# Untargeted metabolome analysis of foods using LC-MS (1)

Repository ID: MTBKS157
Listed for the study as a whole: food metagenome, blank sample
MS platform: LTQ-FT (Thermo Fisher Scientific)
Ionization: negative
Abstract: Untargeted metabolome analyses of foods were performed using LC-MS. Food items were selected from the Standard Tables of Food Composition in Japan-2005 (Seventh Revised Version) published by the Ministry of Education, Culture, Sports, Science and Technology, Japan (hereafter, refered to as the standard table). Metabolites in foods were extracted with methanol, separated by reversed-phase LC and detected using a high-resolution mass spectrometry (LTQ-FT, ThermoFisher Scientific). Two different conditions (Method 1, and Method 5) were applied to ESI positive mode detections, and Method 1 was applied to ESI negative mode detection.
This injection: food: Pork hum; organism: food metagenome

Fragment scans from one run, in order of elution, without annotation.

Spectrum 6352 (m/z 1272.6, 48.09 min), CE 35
1255.6|360; 1254.6|217; 1242.6|178; 1158.5|181; 1144.6|543; 1143.6|999; 1126.6|171; 1125.6|153; 1113.6|129; 981.6|150

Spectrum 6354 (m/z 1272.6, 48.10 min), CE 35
1255.6|220; 1254.6|243; 1242.6|218; 1158.6|184; 1143.6|999; 1126.6|73; 1125.5|181; 1113.6|140; 1029.6|72; 981.5|127

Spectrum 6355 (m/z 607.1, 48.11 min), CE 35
598.9|153; 548.1|97; 547.0|999; 413.0|333; 409.0|761; 309.0|87; 265.1|160; 261.1|91; 197.0|127; 193.1|260

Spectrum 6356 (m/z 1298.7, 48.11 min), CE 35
1281.5|182; 1280.5|108; 1275.7|97; 1268.6|999; 1251.6|92; 1149.4|47; 1137.6|127; 1080.5|147; 983.5|498; 869.5|51

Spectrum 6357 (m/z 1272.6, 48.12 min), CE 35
1255.6|388; 1254.6|232; 1243.6|129; 1242.6|224; 1158.6|204; 1144.7|539; 1143.6|999; 1126.5|188; 1113.6|125; 981.6|165

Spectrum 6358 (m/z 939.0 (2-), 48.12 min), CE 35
1459.9|234; 1458.8|528; 1438.6|278; 918.3|999; 793.8|893; 785.3|580; 784.6|630; 776.2|889; 767.5|307; 439.5|239

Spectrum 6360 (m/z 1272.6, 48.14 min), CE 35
1256.6|141; 1255.6|363; 1254.6|228; 1242.6|178; 1158.5|176; 1144.7|582; 1143.6|999; 1126.6|121; 1125.5|163; 981.5|121

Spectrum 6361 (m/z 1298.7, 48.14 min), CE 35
1281.6|195; 1280.6|130; 1275.7|160; 1268.6|999; 1251.6|82; 1137.6|140; 1080.6|160; 983.7|433; 965.6|32; 869.3|52

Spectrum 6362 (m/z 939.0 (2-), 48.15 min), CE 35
1459.8|329; 1458.8|376; 930.8|537; 919.1|379; 918.3|947; 794.2|842; 793.4|320; 784.8|999; 776.7|576; 776.0|532

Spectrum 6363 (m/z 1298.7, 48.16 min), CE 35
1282.6|145; 1281.6|284; 1280.7|148; 1269.7|689; 1268.6|999; 1137.5|134; 1081.6|89; 1080.4|186; 984.6|251; 983.5|500

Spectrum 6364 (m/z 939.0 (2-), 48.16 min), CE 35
1458.8|467; 1438.7|363; 918.7|437; 918.0|703; 794.2|265; 793.6|851; 784.8|999; 776.0|650; 767.2|309; 439.4|283

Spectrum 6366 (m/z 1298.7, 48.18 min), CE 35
1281.6|145; 1280.8|128; 1280.1|43; 1275.8|305; 1268.6|999; 1251.7|70; 1137.5|138; 1080.5|151; 983.5|457; 869.4|53

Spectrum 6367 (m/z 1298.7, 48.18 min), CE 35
1282.7|125; 1281.6|308; 1280.6|160; 1269.7|769; 1268.7|999; 1138.6|128; 1137.5|147; 1080.5|155; 984.5|313; 983.5|421

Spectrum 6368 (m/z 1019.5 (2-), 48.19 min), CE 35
1894.8|151; 1005.4|274; 1002.5|538; 1001.5|999; 989.7|254; 988.6|346; 976.5|167; 970.5|241; 840.4|165; 795.3|245

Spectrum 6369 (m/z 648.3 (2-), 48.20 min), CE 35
1089.5|10; 625.3|999; 604.4|18; 589.3|181; 509.4|12; 497.6|12

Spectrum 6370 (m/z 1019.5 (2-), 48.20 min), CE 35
1004.6|320; 1001.2|999; 988.2|997; 981.6|187; 970.2|240; 946.5|226; 852.4|176; 847.5|248; 816.2|229; 775.7|206

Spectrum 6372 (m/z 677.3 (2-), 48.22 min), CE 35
771.5|162; 668.6|597; 659.8|227; 658.5|139; 654.4|999; 653.7|834; 633.4|237; 624.4|196; 565.3|128; 563.3|142

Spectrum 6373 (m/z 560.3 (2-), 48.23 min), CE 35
913.6|53; 537.3|999

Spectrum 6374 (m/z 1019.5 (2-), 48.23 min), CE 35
1001.8|999; 997.7|372; 993.6|331; 990.3|283; 988.6|269; 977.0|183; 975.6|184; 956.6|157; 854.4|154; 795.8|186

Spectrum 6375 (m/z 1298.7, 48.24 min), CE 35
1282.7|220; 1281.6|347; 1280.6|123; 1269.6|999; 1268.6|969; 1137.5|141; 1081.6|163; 1080.5|155; 984.6|352; 983.5|599

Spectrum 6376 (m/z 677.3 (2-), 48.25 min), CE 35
1309.6|22; 1249.7|19; 771.5|26; 668.7|169; 660.0|53; 655.2|21; 654.3|999; 633.3|125; 624.5|83; 563.6|45

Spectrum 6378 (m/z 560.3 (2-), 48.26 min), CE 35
913.6|47; 537.3|999

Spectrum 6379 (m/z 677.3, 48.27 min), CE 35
669.0|142; 668.4|228; 667.5|49; 660.2|92; 654.9|71; 654.2|999; 653.5|764; 633.5|148; 624.4|86; 563.6|72

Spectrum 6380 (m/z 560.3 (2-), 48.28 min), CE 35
913.5|26; 537.4|999

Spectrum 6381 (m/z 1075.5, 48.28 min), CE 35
1052.7|80; 925.6|999; 913.6|57; 767.6|89; 763.5|295; 719.4|114; 631.6|104; 605.4|199; 587.3|75; 473.5|97

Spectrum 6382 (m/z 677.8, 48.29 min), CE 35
668.6|143; 660.6|19; 659.9|24; 659.1|17; 655.0|35; 654.2|999; 633.3|102; 631.0|28; 624.3|59; 563.5|34

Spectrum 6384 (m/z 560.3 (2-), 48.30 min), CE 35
913.5|59; 537.3|999

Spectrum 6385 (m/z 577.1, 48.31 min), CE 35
517.1|999; 409.1|727; 383.1|303; 341.1|63; 323.2|76; 279.1|99; 261.1|101; 235.1|83; 193.0|262; 167.0|67

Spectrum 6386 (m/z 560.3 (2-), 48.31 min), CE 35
913.6|29; 537.3|999

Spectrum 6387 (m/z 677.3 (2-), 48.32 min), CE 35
771.4|30; 668.6|140; 660.2|39; 658.9|25; 654.9|25; 654.0|999; 653.4|110; 633.3|118; 631.1|64; 624.5|29

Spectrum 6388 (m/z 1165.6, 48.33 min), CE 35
1150.0|212; 1147.9|445; 1147.0|999; 1143.6|717; 1142.7|510; 1129.5|218; 1128.2|165; 1076.6|283; 1063.2|195; 976.7|274

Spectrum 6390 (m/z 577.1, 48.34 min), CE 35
567.5|83; 553.4|176; 516.9|999; 409.1|833; 383.1|312; 339.1|86; 323.1|131; 279.1|90; 261.1|152; 193.1|285

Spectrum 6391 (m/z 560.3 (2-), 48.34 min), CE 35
913.5|29; 537.3|999

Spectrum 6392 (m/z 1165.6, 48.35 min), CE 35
1141.3|999; 1125.4|934; 1085.4|104

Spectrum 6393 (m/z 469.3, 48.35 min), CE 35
451.3|669; 439.4|999; 395.4|117; 354.2|200; 324.2|68; 280.3|49; 227.1|86; 225.2|110; 155.2|36; 145.0|372

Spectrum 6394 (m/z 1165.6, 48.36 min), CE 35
1151.1|793; 1149.7|218; 1148.7|320; 1147.9|552; 1143.6|162; 1131.6|999; 1130.5|169; 1006.0|989; 906.0|269; 627.0|147

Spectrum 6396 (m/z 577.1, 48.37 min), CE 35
517.0|999; 409.1|727; 401.1|56; 383.1|352; 323.1|95; 279.0|81; 261.1|92; 235.1|99; 193.0|228; 167.1|51

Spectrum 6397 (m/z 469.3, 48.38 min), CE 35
451.4|677; 439.3|999; 395.4|100; 354.2|246; 324.4|76; 310.4|54; 227.1|66; 225.1|97; 208.3|32; 145.0|440

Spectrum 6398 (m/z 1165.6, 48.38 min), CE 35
1150.4|999; 1147.4|319; 1146.4|339; 1143.8|469; 1143.0|459; 1138.8|242; 1134.0|290; 1129.6|265; 1128.5|528; 1077.2|292

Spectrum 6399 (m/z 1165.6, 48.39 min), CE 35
1151.5|319; 1149.9|241; 1148.8|641; 1148.2|705; 1143.5|358; 1135.1|279; 1131.6|956; 1128.9|289; 1125.8|313; 1006.1|999

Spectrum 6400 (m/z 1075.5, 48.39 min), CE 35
1057.6|97; 925.5|999; 851.5|62; 767.5|85; 763.5|357; 719.5|184; 631.4|139; 605.5|240; 587.6|95; 473.5|163

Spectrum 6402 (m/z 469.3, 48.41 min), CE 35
451.3|803; 439.4|999; 409.1|38; 395.3|140; 354.3|244; 336.1|34; 324.2|46; 227.2|87; 225.2|99; 145.0|457

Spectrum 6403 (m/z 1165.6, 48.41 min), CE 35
1151.2|245; 1150.6|276; 1149.6|270; 1148.6|804; 1145.1|247; 1144.0|487; 1139.2|300; 1131.8|999; 1130.2|275; 1006.2|470

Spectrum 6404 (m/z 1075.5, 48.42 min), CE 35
1053.0|100; 943.6|77; 925.6|999; 851.5|74; 767.5|135; 763.4|366; 719.5|172; 631.4|128; 605.5|199; 587.5|91

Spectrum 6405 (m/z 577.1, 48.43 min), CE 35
518.1|129; 517.0|999; 473.1|78; 409.0|619; 383.1|383; 365.1|69; 279.0|75; 261.1|90; 193.0|248; 167.1|69

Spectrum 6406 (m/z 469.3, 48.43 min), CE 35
452.4|610; 451.3|934; 440.4|913; 439.4|999; 396.4|116; 395.3|159; 355.3|125; 354.2|294; 225.1|126; 145.0|834

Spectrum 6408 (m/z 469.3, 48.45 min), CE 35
452.3|415; 451.3|683; 440.4|527; 439.3|999; 395.4|105; 354.2|289; 324.3|82; 227.2|97; 225.2|116; 145.0|630

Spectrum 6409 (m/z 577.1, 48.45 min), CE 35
518.1|135; 517.0|999; 409.0|591; 401.1|67; 383.0|418; 341.1|66; 323.1|66; 261.2|74; 235.2|93; 193.0|193

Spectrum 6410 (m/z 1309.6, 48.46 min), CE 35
1291.4|200; 1267.5|535; 1249.5|403; 1205.6|999; 1147.5|97; 1043.5|219; 967.6|90; 925.5|184; 907.6|133; 835.4|136

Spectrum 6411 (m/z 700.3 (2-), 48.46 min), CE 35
1310.7|466; 683.3|341; 682.3|275; 676.7|999; 664.0|180; 656.4|290; 655.5|459; 646.7|204; 643.1|240; 526.3|392

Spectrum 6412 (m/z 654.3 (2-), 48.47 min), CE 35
1263.7|142; 1249.6|59; 633.4|994; 632.6|181; 631.2|272; 624.9|49; 624.3|999; 610.5|161; 601.3|194; 473.4|160

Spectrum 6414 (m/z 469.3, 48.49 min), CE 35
452.4|709; 451.4|740; 440.4|759; 439.3|999; 395.5|161; 355.3|173; 354.1|266; 324.3|117; 225.2|185; 145.0|719

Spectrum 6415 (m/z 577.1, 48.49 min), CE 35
518.1|162; 517.0|999; 472.9|68; 410.0|63; 409.0|484; 383.1|421; 279.0|62; 261.1|92; 193.1|192; 167.0|60

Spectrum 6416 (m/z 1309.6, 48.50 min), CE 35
1291.6|229; 1267.6|747; 1249.6|312; 1205.5|999; 1187.5|96; 1043.5|210; 967.4|99; 949.2|131; 925.5|231; 907.5|92

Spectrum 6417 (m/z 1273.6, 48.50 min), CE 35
1256.6|255; 1255.6|218; 1243.7|36; 1158.5|999; 1144.6|239; 1128.7|27; 1127.6|33; 1126.5|156; 1061.6|92; 1029.6|190

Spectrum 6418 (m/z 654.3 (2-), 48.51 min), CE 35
1263.7|132; 633.3|999; 631.3|470; 624.3|903; 623.4|94; 610.4|217; 601.4|144; 552.3|109; 474.4|112; 473.4|345

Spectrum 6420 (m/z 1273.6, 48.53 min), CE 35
1256.6|270; 1255.5|245; 1243.7|38; 1158.5|999; 1144.6|282; 1140.6|34; 1127.7|38; 1126.5|182; 1061.5|92; 1029.6|215

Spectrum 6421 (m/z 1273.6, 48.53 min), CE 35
1257.6|155; 1256.6|313; 1255.7|263; 1159.6|587; 1158.6|999; 1145.6|120; 1144.5|254; 1127.6|143; 1126.6|156; 1029.6|163

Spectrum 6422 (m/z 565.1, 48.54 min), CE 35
547.0|51; 521.4|34; 507.9|44; 389.1|77; 371.1|999; 367.0|189; 327.2|128; 265.2|58; 197.0|62; 172.9|37

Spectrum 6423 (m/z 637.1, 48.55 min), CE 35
627.6|125; 621.5|114; 614.7|89; 579.0|281; 577.0|118; 572.1|610; 565.0|139; 564.2|999; 563.3|104; 439.0|81
